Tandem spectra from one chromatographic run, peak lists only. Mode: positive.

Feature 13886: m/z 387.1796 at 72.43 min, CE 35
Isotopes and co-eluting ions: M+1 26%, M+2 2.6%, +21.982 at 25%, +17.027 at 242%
(119.0292,24%)
(144.9944,12%)
(214.9235,7%)
(232.9714,17%)
(245.0641,48%)
(262.9465,98%)
(265.2295,33%)
(281.1631,100%)
(309.2617,8%)
(351.3172,7%)
(353.1841,13%)
(355.1484,9%)
(369.1899,47%)
(373.4521,15%)

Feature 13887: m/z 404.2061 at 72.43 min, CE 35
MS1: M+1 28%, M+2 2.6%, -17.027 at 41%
(287.2457,2%)
(338.2556,6%)
(356.3892,6%)
(373.1832,4%)
(387.2592,16%)
(388.1919,100%)

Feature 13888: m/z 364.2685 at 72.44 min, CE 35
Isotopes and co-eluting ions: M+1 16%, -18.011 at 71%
(139.1319,14%)
(180.7899,16%)
(185.0956,14%)
(203.0207,25%)
(259.1588,17%)
(275.1958,26%)
(276.2913,15%)
(277.3287,14%)
(305.1159,67%)
(328.6579,26%)
(336.3590,47%)
(346.2057,100%)
(347.2734,56%)
(355.8172,19%)

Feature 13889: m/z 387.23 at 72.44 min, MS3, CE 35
(202.9870,25%)
(215.0153,24%)
(232.6617,30%)
(244.6115,24%)
(262.5738,100%)
(263.2938,76%)
(265.3033,51%)
(267.9176,20%)
(281.1452,68%)

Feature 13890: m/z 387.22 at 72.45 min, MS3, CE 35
(127.0641,3%)
(136.7079,2%)
(144.8236,3%)
(166.9388,7%)
(214.6173,8%)
(232.9319,12%)
(244.9841,6%)
(263.0804,32%)
(265.1524,10%)
(280.4131,16%)
(281.0147,100%)
(369.3275,13%)
(385.0588,2%)

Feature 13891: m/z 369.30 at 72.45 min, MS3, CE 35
(104.7498,28%)
(167.0323,24%)
(238.8300,13%)
(249.0113,100%)
(262.8982,15%)
(275.2897,15%)
(281.6431,26%)
(309.3153,27%)
(350.9607,21%)

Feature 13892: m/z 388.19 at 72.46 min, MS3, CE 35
(170.6995,22%)
(174.1734,8%)
(214.3400,12%)
(223.0375,5%)
(263.1205,8%)
(263.9167,12%)
(280.8583,68%)
(282.1516,100%)
(370.1601,10%)

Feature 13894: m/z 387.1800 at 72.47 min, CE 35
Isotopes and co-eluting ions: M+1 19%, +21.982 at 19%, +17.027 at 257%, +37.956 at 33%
(119.0193,14%)
(145.0396,8%)
(233.0601,35%)
(245.1071,15%)
(263.0212,82%)
(265.2241,25%)
(273.0060,7%)
(281.1375,100%)
(297.2456,21%)
(299.2772,19%)
(350.7054,7%)
(358.0869,6%)
(368.3051,38%)
(369.2380,54%)

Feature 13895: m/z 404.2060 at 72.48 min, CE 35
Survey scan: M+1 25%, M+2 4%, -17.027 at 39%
(247.2361,2%)
(258.2685,3%)
(338.3964,5%)
(354.0780,2%)
(355.3541,10%)
(356.3075,9%)
(386.8006,2%)
(388.1494,100%)

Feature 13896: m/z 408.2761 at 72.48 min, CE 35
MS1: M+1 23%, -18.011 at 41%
(159.0937,11%)
(204.0541,10%)
(213.2571,8%)
(233.0117,14%)
(253.1359,11%)
(256.2573,31%)
(271.0161,21%)
(319.1478,9%)
(332.3701,28%)
(355.0987,33%)
(365.1916,9%)
(370.0706,16%)
(389.4649,14%)
(390.2753,100%)

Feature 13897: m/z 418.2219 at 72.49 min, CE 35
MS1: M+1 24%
(268.0771,3%)
(282.2341,3%)
(369.4449,4%)
(370.2648,4%)
(387.2765,22%)
(388.1922,100%)
(401.3144,9%)

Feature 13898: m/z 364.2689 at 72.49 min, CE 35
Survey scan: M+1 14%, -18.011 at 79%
(139.0587,6%)
(141.0564,13%)
(152.9088,12%)
(154.9578,19%)
(165.0661,8%)
(176.8399,14%)
(203.1543,7%)
(271.7552,15%)
(305.0112,22%)
(310.9673,18%)
(323.3366,23%)
(333.2314,27%)
(346.1640,100%)
(347.2171,30%)

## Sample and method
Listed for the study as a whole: food metagenome, blank sample
MS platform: LTQ-FT (Thermo Fisher Scientific)
Sample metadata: organism: food metagenome; food: Lactic acid bacteria beverages
Title: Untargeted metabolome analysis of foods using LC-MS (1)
